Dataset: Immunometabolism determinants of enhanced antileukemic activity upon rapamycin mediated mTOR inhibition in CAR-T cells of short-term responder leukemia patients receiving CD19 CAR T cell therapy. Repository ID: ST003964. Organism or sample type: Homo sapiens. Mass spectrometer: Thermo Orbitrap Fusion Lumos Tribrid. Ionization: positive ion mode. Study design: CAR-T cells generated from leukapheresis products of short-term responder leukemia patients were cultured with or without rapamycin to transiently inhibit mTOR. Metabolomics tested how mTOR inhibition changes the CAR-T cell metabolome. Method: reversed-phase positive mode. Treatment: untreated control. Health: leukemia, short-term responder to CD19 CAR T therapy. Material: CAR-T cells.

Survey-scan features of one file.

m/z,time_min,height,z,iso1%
170.117,16.55,5.7e5,-,-
647.422,16.56,2.2e6,1,49
687.415,16.56,1.1e6,-,-
237.110,16.56,8.1e5,-,-
786.598,16.56,6.4e5,-,-
536.165,16.57,1.8e6,1,50
1222.341,16.57,1.4e6,-,-
695.443,16.57,1.3e6,1,45
1220.343,16.57,1.1e6,-,-
307.190,16.57,9.2e5,-,-
1002.279,16.57,8.5e5,-,-
556.172,16.57,8.3e5,-,-
555.314,16.57,7.9e5,-,-
554.176,16.57,7.5e5,-,-
505.461,16.57,7.1e5,-,-
489.466,16.57,6.9e5,-,-
541.262,16.57,6.4e5,-,-
543.315,16.57,5.7e5,-,-
415.231,16.57,5.0e5,-,-
179.143,16.57,4.4e5,-,-
507.477,16.58,1.6e6,1,41
222.149,16.58,1.3e6,-,-
351.216,16.58,1.2e6,-,-
1150.320,16.58,1.2e6,-,-
149.096,16.58,1.0e6,-,-
404.197,16.58,7.8e5,-,-
327.216,16.58,7.1e5,-,-
758.221,16.58,7.0e5,-,-
534.327,16.58,5.9e5,-,-
337.274,16.58,5.9e5,-,-
585.288,16.58,5.6e5,-,-
381.152,16.58,5.2e5,-,-
589.481,16.58,4.4e5,-,-
393.189,16.59,9.1e5,-,-
552.535,16.59,8.9e5,-,-
1224.339,16.59,8.6e5,-,-
927.264,16.59,7.3e5,-,-
318.228,16.59,5.0e5,-,-
524.504,16.59,1.5e6,1,39
244.154,16.59,9.0e5,-,-
313.201,16.59,5.7e5,-,-
368.176,16.59,5.4e5,-,-
778.212,16.60,2.1e6,1,68
217.105,16.60,1.0e6,-,-
529.460,16.60,9.9e5,-,-
451.268,16.60,7.2e5,-,-
752.559,16.60,7.0e5,-,-
703.213,16.60,6.9e5,-,-
462.306,16.60,5.5e5,-,-
1149.322,16.61,1.9e6,-,-
399.347,16.61,1.3e6,-,-
426.218,16.61,8.5e5,-,-
147.984,16.61,8.4e5,-,-
607.391,16.61,6.9e5,-,-
563.577,16.61,6.2e5,-,-
149.133,16.61,5.6e5,-,-
123.102,16.61,5.1e5,-,-
223.064,16.61,4.8e5,-,-
311.185,16.62,1.6e6,-,-
1223.340,16.62,1.1e6,-,-
926.265,16.62,1.1e6,-,-
555.277,16.62,9.9e5,-,-
774.253,16.62,5.3e5,-,-
533.257,16.63,9.8e5,-,-
542.478,16.63,7.0e5,-,-
395.204,16.64,1.8e6,-,-
253.143,16.64,1.4e6,-,-
1221.344,16.64,1.4e6,-,-
1001.283,16.64,1.2e6,-,-
279.120,16.64,1.1e6,-,-
439.194,16.64,1.0e6,-,-
386.187,16.64,9.5e5,-,-
479.262,16.64,8.4e5,-,-
543.314,16.64,7.8e5,-,-
349.199,16.64,7.4e5,-,-
506.296,16.64,7.4e5,-,-
321.131,16.64,6.9e5,-,-
343.211,16.64,6.9e5,-,-
181.086,16.64,6.8e5,-,-
335.147,16.64,5.7e5,-,-
411.199,16.65,1.8e6,-,-
441.246,16.65,1.6e6,-,-
379.173,16.65,1.2e6,-,-
258.170,16.65,8.4e5,-,-
597.325,16.65,7.1e5,-,-
513.230,16.65,6.3e5,-,-
445.241,16.66,1.1e6,-,-
355.211,16.66,1.0e6,-,-
419.189,16.66,7.1e5,-,-
589.283,16.66,6.4e5,-,-
409.220,16.67,2.2e6,1,22
1000.285,16.67,2.0e6,-,-
541.299,16.67,1.3e6,-,-
369.226,16.67,1.1e6,-,-
792.553,16.67,1.0e6,-,-
309.206,16.67,9.4e5,-,-
170.118,16.67,5.6e5,-,-
475.412,16.68,1.1e6,-,-
391.284,16.68,8.2e5,-,-
403.231,16.68,7.9e5,-,-
527.246,16.68,7.5e5,-,-
379.210,16.68,7.4e5,-,-
338.217,16.68,7.3e5,-,-
543.278,16.68,7.3e5,-,-
400.203,16.68,6.5e5,-,-
349.162,16.68,6.5e5,-,-
309.131,16.69,1.9e6,-,-
339.141,16.69,1.8e6,-,-
469.241,16.69,1.5e6,-,-
271.154,16.69,1.4e6,-,-
435.420,16.69,1.4e6,-,-
515.283,16.69,1.3e6,-,-
285.131,16.69,1.1e6,-,-
851.251,16.69,1.0e6,-,-
293.174,16.69,9.7e5,-,-
411.237,16.69,8.9e5,-,-
451.231,16.69,8.6e5,-,-
744.554,16.69,8.5e5,-,-
325.126,16.69,8.3e5,-,-
191.107,16.69,7.7e5,-,-
431.189,16.69,7.4e5,-,-
585.288,16.69,7.3e5,-,-
356.070,16.69,7.1e5,-,-
573.324,16.69,7.0e5,-,-
456.229,16.69,6.3e5,-,-
433.404,16.69,6.1e5,-,-
435.199,16.69,5.6e5,-,-
999.288,16.70,2.0e6,-,-
297.131,16.70,1.7e6,-,-
122.101,16.70,1.6e6,-,-
341.195,16.70,1.5e6,-,-
293.136,16.70,1.3e6,-,-
515.246,16.70,1.2e6,-,-
365.157,16.70,9.8e5,-,-
495.257,16.70,9.8e5,-,-
122.101,16.70,9.8e5,-,-
509.273,16.70,8.4e5,-,-
291.121,16.70,7.8e5,-,-
131.070,16.70,7.4e5,-,-
465.284,16.70,7.2e5,-,-
547.434,16.70,6.5e5,-,-
418.280,16.70,5.1e5,-,-
445.205,16.70,4.8e5,-,-
383.168,16.71,1.6e6,-,-
149.612,16.71,1.5e6,-,-
413.215,16.71,1.4e6,-,-
357.190,16.71,1.0e6,-,-
486.452,16.71,9.6e5,-,-
149.600,16.71,7.8e5,-,-
398.238,16.71,6.5e5,-,-
473.236,16.72,1.9e6,-,-
194.118,16.72,1.6e6,-,-
255.122,16.72,1.3e6,-,-
345.189,16.72,1.3e6,-,-
465.246,16.72,1.2e6,-,-
171.102,16.72,1.0e6,-,-
371.205,16.72,1.0e6,-,-
213.112,16.72,9.6e5,-,-
587.304,16.72,8.8e5,-,-
101.060,16.72,6.8e5,-,-
599.341,16.72,6.3e5,-,-
767.541,16.72,6.2e5,-,-
501.231,16.72,6.2e5,-,-
364.197,16.72,6.1e5,-,-
279.232,16.72,5.9e5,-,-
423.274,16.72,5.5e5,-,-
768.552,16.72,5.2e5,-,-
469.444,16.72,4.9e5,-,-
998.288,16.73,2.2e6,-,-
327.179,16.73,2.0e6,-,-
371.316,16.73,1.7e6,-,-
499.288,16.73,1.1e6,-,-
559.309,16.73,9.1e5,-,-
312.150,16.73,7.9e5,-,-
589.319,16.73,7.0e5,-,-
633.345,16.73,7.0e5,-,-
446.274,16.73,5.6e5,-,-
345.152,16.74,2.0e6,-,-
401.215,16.74,1.7e6,-,-
272.149,16.74,1.4e6,-,-
365.194,16.74,1.4e6,-,-
529.262,16.74,1.3e6,-,-
351.141,16.74,8.9e5,-,-
535.272,16.74,8.3e5,-,-
235.133,16.74,8.3e5,-,-
491.408,16.74,8.3e5,-,-
335.183,16.74,8.1e5,-,-
175.112,16.74,7.8e5,-,-
330.191,16.74,7.8e5,-,-
631.330,16.74,7.5e5,-,-
105.954,16.74,7.3e5,-,-
335.147,16.74,7.1e5,-,-
547.273,16.74,7.0e5,-,-
398.187,16.74,6.7e5,-,-
337.126,16.74,6.7e5,-,-
355.173,16.75,2.1e6,-,-
461.236,16.75,2.0e6,-,-
939.595,16.75,1.9e6,-,-
281.136,16.75,1.9e6,-,-
513.267,16.75,1.8e6,-,-
